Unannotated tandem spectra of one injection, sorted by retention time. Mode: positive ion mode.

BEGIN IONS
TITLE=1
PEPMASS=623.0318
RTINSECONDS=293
289.944 5
329.959 4
331.954 10
333.949 4
351.959 8
353.957 5
373.965 4
393.970 19
413.975 13
415.973 14
455.987 18
457.983 6
475.993 24
477.989 38
540.006 100
541.009 11
558.017 33
623.032 91
END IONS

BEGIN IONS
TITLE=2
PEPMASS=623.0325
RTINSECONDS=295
289.944 5
309.949 4
331.953 11
351.960 7
353.953 4
393.971 22
413.975 14
415.972 13
455.986 18
457.980 6
475.994 21
477.989 38
478.987 5
540.005 100
541.008 14
558.017 31
559.018 5
623.032 94
END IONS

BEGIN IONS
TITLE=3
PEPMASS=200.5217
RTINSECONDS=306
107.052 12
115.058 8
117.069 13
118.075 14
119.083 4
131.051 5
144.057 29
145.065 57
145.103 16
146.071 4
155.059 14
155.087 11
156.067 10
158.074 36
159.082 10
172.091 8
173.097 100
174.096 10
END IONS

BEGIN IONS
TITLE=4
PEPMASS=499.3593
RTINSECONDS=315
119.085 1
147.120 1
259.078 2
281.140 1
301.164 1
315.144 1
410.195 1
435.338 1
437.362 28
438.362 8
439.376 2
453.353 33
454.356 7
455.362 2
481.351 12
482.352 5
488.321 1
499.359 100
END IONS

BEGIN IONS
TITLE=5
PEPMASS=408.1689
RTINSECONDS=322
121.030 27
139.028 2
149.060 100
150.064 9
167.070 9
195.101 6
205.017 2
217.083 8
241.037 5
259.049 45
260.054 5
277.062 2
279.091 3
287.080 18
297.101 9
313.096 3
315.112 47
316.116 6
END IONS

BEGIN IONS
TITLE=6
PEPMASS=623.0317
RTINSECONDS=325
269.936 5
287.947 6
289.943 5
331.954 10
351.959 10
353.956 5
393.968 21
395.968 4
413.973 11
415.972 13
455.987 21
457.982 7
475.994 21
477.988 39
540.006 98
541.009 13
558.015 31
623.031 100
END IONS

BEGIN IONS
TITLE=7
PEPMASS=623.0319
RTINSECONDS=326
289.944 5
331.954 11
351.959 6
353.955 4
373.963 4
393.971 23
395.962 4
413.978 15
415.971 12
455.987 20
457.982 6
475.993 20
477.988 38
540.006 100
541.007 14
558.016 32
559.017 4
623.032 98
END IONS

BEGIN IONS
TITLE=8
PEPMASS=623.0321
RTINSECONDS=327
269.938 5
289.943 8
331.952 11
351.960 8
353.952 5
393.971 21
395.964 5
413.977 14
415.972 16
455.986 18
457.985 7
475.993 27
477.990 39
478.988 6
540.007 99
541.007 12
558.017 33
623.033 100
END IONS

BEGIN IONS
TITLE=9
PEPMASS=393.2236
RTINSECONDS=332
109.094 7
124.084 7
199.041 6
202.101 9
213.135 7
234.083 7
236.053 7
246.082 6
247.092 76
261.104 7
263.090 7
279.123 40
280.124 8
284.253 6
361.196 23
365.235 9
375.341 7
393.222 100
END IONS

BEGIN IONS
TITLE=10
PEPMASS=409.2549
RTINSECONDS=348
109.103 4
124.999 4
129.058 5
169.044 19
170.108 5
182.152 4
224.148 4
250.165 5
251.152 6
255.140 5
281.136 51
282.150 7
293.178 5
296.168 4
321.167 100
322.170 14
329.186 4
389.304 5
END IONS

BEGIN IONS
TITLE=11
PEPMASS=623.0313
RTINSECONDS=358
287.947 5
289.944 8
331.952 13
351.959 8
353.955 5
373.963 6
393.970 19
413.975 15
415.973 13
455.987 19
457.984 6
475.993 22
477.989 40
540.005 100
541.010 12
558.016 33
559.017 5
623.032 92
END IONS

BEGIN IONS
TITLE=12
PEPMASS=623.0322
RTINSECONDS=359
269.936 5
289.941 7
331.953 11
351.959 10
353.955 6
393.969 23
395.967 5
413.976 12
415.971 15
455.986 19
457.984 6
475.993 21
477.989 37
540.006 100
541.008 13
558.016 33
559.020 5
623.031 93
END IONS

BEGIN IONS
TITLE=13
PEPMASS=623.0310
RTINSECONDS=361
287.949 5
289.942 6
329.958 5
331.953 12
351.959 7
393.971 21
395.966 5
413.977 14
415.973 13
455.987 21
457.981 6
475.992 23
477.989 35
478.987 6
540.006 100
541.009 11
558.016 31
623.033 91
END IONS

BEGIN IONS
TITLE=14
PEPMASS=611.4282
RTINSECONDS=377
119.088 4
183.150 19
184.153 4
197.135 3
201.161 10
211.145 29
212.145 3
296.196 5
310.208 4
317.208 100
318.213 12
319.208 3
324.228 22
325.227 8
365.131 4
409.279 14
410.281 7
609.347 3
END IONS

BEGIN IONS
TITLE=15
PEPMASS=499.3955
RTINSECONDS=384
116.072 4
148.087 6
162.106 6
176.097 4
203.191 7
205.096 5
221.138 5
236.150 100
237.158 10
302.203 4
326.288 4
343.074 4
350.710 4
365.030 5
371.222 5
407.163 4
482.383 6
499.397 7
END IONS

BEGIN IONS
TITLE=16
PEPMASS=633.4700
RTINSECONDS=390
207.098 24
317.214 4
319.224 100
320.227 20
321.236 4
337.234 5
353.199 3
END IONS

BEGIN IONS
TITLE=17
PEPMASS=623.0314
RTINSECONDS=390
287.947 5
289.944 9
331.952 15
351.960 11
353.955 6
393.969 26
413.977 18
415.972 15
455.986 20
457.982 8
475.993 23
477.989 41
478.990 5
540.006 100
541.007 13
558.016 34
559.020 5
623.031 85
END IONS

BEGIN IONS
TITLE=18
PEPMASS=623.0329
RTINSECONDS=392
287.946 5
289.941 8
290.928 7
331.951 12
351.960 8
353.953 5
393.969 26
395.967 5
413.976 15
415.971 16
455.986 21
457.981 8
475.993 24
477.988 39
540.004 100
541.008 11
558.017 34
623.031 89
END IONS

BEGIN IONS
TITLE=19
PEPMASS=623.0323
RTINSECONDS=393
289.942 6
291.938 5
331.952 13
351.957 9
353.955 5
393.969 24
413.976 13
415.970 16
455.987 19
457.984 8
475.991 22
477.988 40
478.987 5
540.005 100
541.007 11
558.016 30
559.018 5
623.033 90
END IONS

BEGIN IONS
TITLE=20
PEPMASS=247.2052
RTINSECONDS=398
107.051 100
108.052 10
124.088 16
131.089 4
132.067 4
135.081 49
136.086 15
147.077 4
149.096 6
151.072 5
155.081 5
158.069 4
161.102 5
163.111 26
176.153 7
179.113 4
207.059 4
END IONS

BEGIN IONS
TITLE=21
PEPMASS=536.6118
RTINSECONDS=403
121.069 2
135.969 2
143.086 2
161.095 2
175.145 2
183.121 2
187.010 2
215.163 2
237.181 2
266.258 2
270.315 3
277.219 2
284.332 6
285.330 2
319.223 2
437.209 2
498.301 2
536.610 100
END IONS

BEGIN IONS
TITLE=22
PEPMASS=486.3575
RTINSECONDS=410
95.088 4
105.070 5
149.139 6
157.103 21
173.098 19
174.097 6
175.113 9
187.112 6
188.122 5
189.129 5
223.146 5
263.045 55
264.048 5
319.109 81
320.111 8
375.174 100
376.175 13
431.231 6
END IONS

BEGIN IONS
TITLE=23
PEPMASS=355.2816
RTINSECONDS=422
100.117 3
296.331 62
297.335 14
338.376 100
339.381 20
355.281 56
END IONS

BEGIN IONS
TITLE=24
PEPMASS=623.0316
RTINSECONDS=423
289.944 5
291.939 4
329.956 5
331.952 10
351.962 7
353.955 5
393.970 19
413.977 17
415.971 14
455.988 17
457.984 5
475.994 20
477.990 39
478.984 5
540.006 95
541.007 13
558.017 34
623.032 100
END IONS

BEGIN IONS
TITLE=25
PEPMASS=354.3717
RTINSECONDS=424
100.112 2
282.318 3
296.329 85
297.334 14
298.338 3
338.376 100
339.385 12
354.372 9
END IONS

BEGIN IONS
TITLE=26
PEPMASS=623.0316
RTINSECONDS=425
269.937 5
289.941 8
329.960 5
331.953 11
351.959 8
373.964 5
393.970 25
395.965 5
413.977 15
415.973 13
455.986 22
457.986 6
475.994 21
477.990 38
540.006 100
541.009 13
558.016 32
623.032 93
END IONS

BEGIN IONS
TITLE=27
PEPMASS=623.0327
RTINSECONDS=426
287.947 7
289.943 8
290.927 5
331.955 13
351.960 10
353.955 6
393.970 25
413.975 15
415.973 14
455.987 22
457.981 5
475.993 24
477.988 42
540.005 100
541.009 10
558.016 30
559.017 5
623.031 84
END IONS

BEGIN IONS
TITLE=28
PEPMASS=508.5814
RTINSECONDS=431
104.113 2
112.091 2
115.073 2
133.105 2
141.124 1
153.051 1
178.168 1
191.185 2
216.094 2
236.168 2
237.116 2
243.158 1
256.302 1
263.198 1
284.323 3
447.277 2
467.315 3
508.579 100
END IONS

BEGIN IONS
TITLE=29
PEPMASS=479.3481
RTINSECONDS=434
111.115 14
123.119 23
137.055 14
138.023 13
176.082 14
177.129 20
188.078 14
226.105 13
231.144 14
241.090 26
245.142 19
254.042 25
273.156 16
313.377 15
383.325 18
453.321 14
477.361 15
479.344 100
END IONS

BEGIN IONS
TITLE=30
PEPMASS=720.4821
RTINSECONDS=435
107.087 4
109.103 5
121.109 3
155.067 3
184.070 3
227.129 3
308.299 3
416.238 5
431.204 3
485.302 3
490.312 3
507.328 2
577.507 9
578.508 7
589.329 3
717.448 3
718.468 3
720.481 100
END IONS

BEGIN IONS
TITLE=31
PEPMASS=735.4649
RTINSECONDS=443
236.149 7
263.127 7
445.256 12
447.235 43
448.236 12
451.319 100
452.320 73
453.326 17
461.251 23
463.260 8
474.375 8
487.265 8
498.381 6
573.340 11
575.352 8
607.346 18
608.356 7
647.375 7
END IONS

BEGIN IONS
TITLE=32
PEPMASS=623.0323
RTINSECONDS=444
269.936 5
289.942 8
290.927 5
291.940 5
331.952 13
351.957 8
393.971 22
395.963 5
413.978 16
415.972 13
455.988 22
457.982 7
475.993 27
477.989 39
540.007 100
541.010 11
558.017 31
623.033 97
END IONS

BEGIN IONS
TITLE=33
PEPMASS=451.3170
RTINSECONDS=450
130.071 10
149.055 16
150.066 35
159.118 13
163.112 21
245.220 10
258.229 10
284.327 15
311.797 12
317.226 11
324.241 19
333.177 10
342.255 16
343.255 11
380.151 11
411.379 12
433.266 17
451.316 100
END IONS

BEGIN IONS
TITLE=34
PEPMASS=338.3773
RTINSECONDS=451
131.036 3
184.075 3
225.124 3
296.290 3
336.371 3
338.378 100
END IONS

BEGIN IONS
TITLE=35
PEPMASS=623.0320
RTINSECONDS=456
289.943 8
291.937 6
329.959 5
331.954 14
333.951 5
351.959 8
373.962 6
393.970 27
413.974 16
415.973 17
455.989 18
457.983 6
475.995 28
477.990 41
540.007 100
541.009 12
558.015 36
623.033 89
END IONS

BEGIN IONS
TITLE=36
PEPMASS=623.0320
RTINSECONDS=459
289.943 6
291.938 6
311.948 5
331.953 12
351.962 8
353.955 7
393.969 24
413.978 14
415.972 12
455.987 21
457.982 5
475.993 26
477.990 41
478.985 5
540.005 97
541.006 12
558.018 30
623.033 100
END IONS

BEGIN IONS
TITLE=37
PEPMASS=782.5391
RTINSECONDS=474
184.074 100
185.043 7
201.037 29
202.045 8
203.053 19
312.117 7
313.124 7
320.257 18
321.259 4
390.296 13
404.314 10
554.330 10
582.361 6
583.369 10
612.368 8
636.373 10
637.380 4
782.542 26
END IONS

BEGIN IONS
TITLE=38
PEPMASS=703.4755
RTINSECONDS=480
209.114 41
211.057 51
223.130 49
303.156 35
311.145 37
317.210 50
335.219 63
391.245 52
433.256 46
445.253 40
446.264 38
463.265 100
487.266 68
502.364 41
527.298 52
597.372 44
615.385 91
616.390 34
END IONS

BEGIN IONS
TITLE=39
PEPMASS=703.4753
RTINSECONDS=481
207.100 27
263.125 23
317.209 12
335.148 16
335.219 15
391.246 12
435.233 15
445.257 17
446.267 19
463.268 49
464.268 13
475.264 12
487.266 100
488.274 27
557.347 21
575.356 56
576.358 18
615.385 23
END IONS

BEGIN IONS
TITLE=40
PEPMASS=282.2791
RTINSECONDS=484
95.086 11
97.102 12
100.074 8
108.086 10
109.091 7
110.099 14
111.104 10
136.112 6
137.132 7
166.160 6
171.178 6
185.108 7
214.215 12
217.092 8
264.276 9
282.283 100
END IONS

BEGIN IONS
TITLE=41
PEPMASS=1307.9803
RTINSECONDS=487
451.317 100
452.320 31
453.323 4
469.328 22
470.331 7
879.646 9
880.651 6
END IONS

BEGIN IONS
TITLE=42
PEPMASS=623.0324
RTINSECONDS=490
289.943 6
329.957 5
331.951 10
351.958 7
353.952 5
373.963 5
393.969 21
413.977 13
415.973 14
455.987 19
457.978 7
475.991 26
477.988 35
540.006 100
541.008 11
558.015 29
620.704 14
623.033 86
END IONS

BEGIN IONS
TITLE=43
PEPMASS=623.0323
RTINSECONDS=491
287.950 5
289.943 6
331.954 9
333.951 5
351.960 11
353.956 5
393.971 22
413.977 13
415.975 16
455.988 19
457.986 6
475.992 23
477.989 34
540.005 94
541.009 14
558.017 30
620.706 14
623.032 100
END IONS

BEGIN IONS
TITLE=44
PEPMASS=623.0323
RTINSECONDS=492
287.947 4
289.944 6
331.954 11
351.958 9
373.964 5
393.971 22
395.963 5
413.978 13
415.973 15
455.987 19
457.985 6
475.995 21
477.989 40
540.006 99
541.010 11
558.018 29
620.705 15
623.032 100
END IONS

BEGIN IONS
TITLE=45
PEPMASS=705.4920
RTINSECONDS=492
207.098 18
211.058 32
223.131 33
263.126 16
311.145 19
335.219 21
351.180 17
445.255 17
446.261 17
463.266 100
464.271 26
475.266 18
487.265 79
488.269 24
557.348 20
575.358 44
617.403 64
618.406 20
END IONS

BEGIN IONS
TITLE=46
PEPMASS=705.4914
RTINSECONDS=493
207.100 24
223.130 18
263.126 24
335.145 13
335.220 18
423.234 16
445.254 13
446.263 15
463.266 80
464.269 18
475.269 13
487.266 100
488.269 28
557.345 23
575.355 44
576.358 17
617.403 44
618.405 14
END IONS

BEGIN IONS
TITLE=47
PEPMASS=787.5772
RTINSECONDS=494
138.092 17
156.102 5
184.074 100
185.077 15
257.227 7
263.235 11
273.221 6
274.251 8
275.236 10
280.263 52
281.267 12
290.248 10
291.231 5
308.258 9
388.320 6
554.493 8
570.487 5
588.495 9
END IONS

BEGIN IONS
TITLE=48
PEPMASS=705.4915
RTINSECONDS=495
207.101 23
211.057 13
263.125 28
335.150 22
423.232 19
435.240 18
447.233 100
448.234 27
463.273 20
487.265 20
543.364 59
544.363 24
557.375 21
575.354 29
577.374 31
578.382 17
669.482 12
703.481 17
END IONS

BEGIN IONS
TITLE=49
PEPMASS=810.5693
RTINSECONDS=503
184.074 26
185.042 23
201.037 100
202.044 23
203.053 67
312.116 24
313.126 38
348.286 65
418.327 57
432.342 40
582.359 32
610.395 30
611.399 34
640.399 31
664.402 99
665.408 43
808.565 22
810.572 100
END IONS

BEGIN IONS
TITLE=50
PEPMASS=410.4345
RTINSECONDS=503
100.113 7
143.087 3
169.099 3
171.001 3
175.107 2
189.017 7
200.151 2
213.167 2
301.140 14
338.375 4
352.393 92
353.395 21
354.408 3
392.424 3
394.439 100
395.443 21
408.455 4
410.437 21
END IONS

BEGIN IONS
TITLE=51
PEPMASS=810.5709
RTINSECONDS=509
146.981 5
184.075 16
340.394 9
341.396 4
348.287 7
354.409 41
355.417 5
361.190 4
384.161 13
626.394 4
638.384 5
640.413 8
666.420 100
667.424 41
668.418 10
778.547 6
792.564 9
810.576 24
END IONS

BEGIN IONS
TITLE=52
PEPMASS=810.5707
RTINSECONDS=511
109.103 3
146.984 3
184.073 13
202.050 3
348.288 3
354.407 28
355.410 8
384.168 6
640.421 4
666.324 3
666.420 100
667.419 38
668.417 11
778.553 6
792.562 5
793.580 4
808.573 3
810.571 14
END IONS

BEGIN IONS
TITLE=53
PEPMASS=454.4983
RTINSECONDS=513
282.312 6
300.324 100
301.328 28
338.377 3
452.518 21
END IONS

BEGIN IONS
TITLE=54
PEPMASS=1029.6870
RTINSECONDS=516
317.211 24
335.217 30
445.251 23
587.358 22
589.374 22
669.392 25
739.483 25
755.466 35
757.486 21
769.478 22
781.487 27
795.500 21
853.509 28
854.509 21
901.560 23
941.601 100
942.597 41
1029.683 74
END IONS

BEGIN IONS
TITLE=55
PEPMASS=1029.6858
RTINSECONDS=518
333.201 25
627.387 21
629.361 24
669.404 21
681.398 18
683.421 18
739.481 26
781.491 29
782.499 18
795.504 20
853.509 40
854.511 20
907.592 17
923.582 19
941.598 100
942.601 63
943.604 25
1029.690 89
END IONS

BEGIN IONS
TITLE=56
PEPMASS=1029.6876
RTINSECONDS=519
333.204 23
335.218 25
445.253 21
571.357 22
627.392 19
629.363 38
643.379 20
669.397 23
717.452 20
739.476 22
755.474 21
757.484 24
795.501 20
813.477 20
869.576 20
941.602 66
942.599 45
1029.689 100
END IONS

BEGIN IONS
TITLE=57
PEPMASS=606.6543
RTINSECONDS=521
101.073 2
135.119 2
149.138 2
267.268 5
279.224 2
284.337 2
296.329 4
322.161 2
323.333 4
324.334 3
340.391 3
341.385 2
352.393 5
571.433 2
590.653 3
591.655 2
604.666 4
606.653 100
END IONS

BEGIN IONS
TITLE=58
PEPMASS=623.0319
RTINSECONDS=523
289.943 6
331.953 10
351.961 8
353.954 5
373.966 5
393.970 20
413.976 14
415.971 15
455.987 17
457.984 7
475.992 25
477.989 35
540.006 100
541.007 10
558.018 31
559.023 5
620.706 28
623.031 81
END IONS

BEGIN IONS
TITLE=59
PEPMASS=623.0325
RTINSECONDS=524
125.992 5
289.943 6
329.959 5
331.952 13
351.961 9
353.954 5
393.970 22
413.975 15
415.974 14
455.985 21
457.982 7
475.991 24
477.988 40
540.006 100
541.009 13
558.016 33
620.706 27
623.032 97
END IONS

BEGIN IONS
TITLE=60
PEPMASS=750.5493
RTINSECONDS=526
183.121 1
184.076 1
320.257 1
354.411 1
496.325 1
747.851 1
750.549 100
END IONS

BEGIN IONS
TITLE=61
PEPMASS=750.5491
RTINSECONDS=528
109.101 2
161.131 2
167.105 2
184.072 2
186.055 2
245.227 1
299.068 1
303.260 2
354.415 2
357.153 1
525.404 2
527.375 2
589.411 2
636.468 2
747.503 2
748.509 3
748.617 2
750.549 100
END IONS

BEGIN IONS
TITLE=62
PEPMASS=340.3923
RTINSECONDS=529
107.047 2
107.084 2
111.120 2
116.105 2
123.119 2
164.077 2
184.172 2
214.216 3
222.233 2
247.129 2
270.054 2
272.298 2
277.139 2
295.211 2
296.325 2
322.339 2
338.342 26
340.391 100
END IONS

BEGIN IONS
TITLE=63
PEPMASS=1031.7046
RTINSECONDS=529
445.251 20
505.271 20
571.365 17
605.370 18
627.389 18
629.367 39
631.372 19
693.378 21
733.482 27
741.467 23
742.453 19
755.486 25
885.610 22
901.572 19
903.594 18
943.613 41
944.616 36
1031.708 100
END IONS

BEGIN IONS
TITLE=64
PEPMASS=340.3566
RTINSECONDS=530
95.089 1
98.094 2
102.093 4
111.103 1
116.105 2
151.051 1
152.142 1
161.131 1
168.176 1
211.137 1
228.223 1
240.229 1
266.269 1
296.338 1
298.163 1
298.309 1
338.339 9
340.355 100
END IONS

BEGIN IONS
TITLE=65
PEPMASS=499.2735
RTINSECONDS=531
97.099 6
111.090 5
112.076 5
151.151 5
171.017 5
187.107 6
189.094 7
197.134 5
219.173 55
254.284 5
258.281 6
284.329 6
297.329 5
338.362 5
367.171 5
496.532 19
497.536 14
499.277 100
END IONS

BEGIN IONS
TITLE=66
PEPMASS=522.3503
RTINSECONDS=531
121.104 23
217.121 21
239.237 67
240.246 18
249.186 18
256.301 33
267.276 28
268.299 70
269.294 19
270.312 77
271.324 25
282.312 27
296.332 31
300.323 30
328.355 44
340.392 33
356.388 23
520.580 100
END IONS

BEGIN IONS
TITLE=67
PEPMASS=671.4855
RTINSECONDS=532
209.115 9
223.131 8
247.131 14
303.157 9
317.208 9
335.219 16
337.273 10
359.254 10
391.244 9
418.267 15
431.275 32
487.339 10
542.393 22
543.398 10
583.397 100
584.400 36
653.476 15
671.487 21
END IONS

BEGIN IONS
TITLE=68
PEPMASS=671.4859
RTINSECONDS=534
207.099 12
263.127 5
335.146 4
335.217 2
337.272 4
391.207 2
431.273 3
473.324 3
531.371 3
542.368 3
543.365 100
544.368 34
545.376 5
583.393 6
653.475 2
671.484 5
END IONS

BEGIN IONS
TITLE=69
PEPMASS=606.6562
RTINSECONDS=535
97.098 2
138.095 4
161.128 2
245.231 2
247.205 2
267.266 11
284.334 4
290.252 7
296.330 7
308.255 2
323.329 8
326.382 2
340.396 3
352.392 6
354.378 2
590.649 2
604.673 7
606.653 100
END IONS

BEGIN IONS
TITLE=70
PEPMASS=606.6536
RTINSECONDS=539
123.121 2
245.221 2
267.268 8
268.266 2
269.173 2
282.316 3
284.334 3
290.249 2
296.330 4
323.329 8
326.378 4
340.389 2
352.392 4
507.405 2
508.404 2
590.658 3
604.650 3
606.654 100
END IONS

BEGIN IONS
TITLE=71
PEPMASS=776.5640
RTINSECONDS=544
111.102 1
175.152 1
184.074 3
305.161 1
333.195 1
433.313 2
434.322 1
463.277 3
465.289 1
496.328 1
497.337 1
617.423 1
618.410 1
619.437 1
687.435 2
706.618 1
774.866 1
776.564 100
END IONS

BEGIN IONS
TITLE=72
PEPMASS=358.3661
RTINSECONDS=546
115.129 3
118.073 4
119.075 7
139.047 4
161.126 4
201.116 3
226.252 6
282.315 71
283.284 4
283.319 12
284.331 100
285.338 13
298.331 4
299.314 3
314.342 3
355.407 16
356.371 10
356.418 32
END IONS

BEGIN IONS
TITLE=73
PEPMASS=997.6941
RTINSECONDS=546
335.216 26
598.376 18
669.397 35
709.437 24
739.474 22
757.484 26
779.505 22
780.514 27
797.518 23
803.505 22
821.518 95
822.522 45
891.595 49
892.599 25
909.609 100
910.616 53
911.609 18
997.703 43
END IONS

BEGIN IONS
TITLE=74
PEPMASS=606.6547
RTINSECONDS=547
135.118 2
161.134 3
227.130 2
262.252 3
267.269 8
277.217 6
282.316 2
284.328 2
296.329 3
313.272 8
314.276 3
323.326 7
340.385 2
349.232 2
351.250 3
352.393 3
604.639 4
606.654 100
END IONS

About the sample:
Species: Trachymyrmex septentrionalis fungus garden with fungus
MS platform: maXis
Material: fungus garden
Strain: JKS1884
Method: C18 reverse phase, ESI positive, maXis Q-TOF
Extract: dichloromethane-methanol 2:1
Title: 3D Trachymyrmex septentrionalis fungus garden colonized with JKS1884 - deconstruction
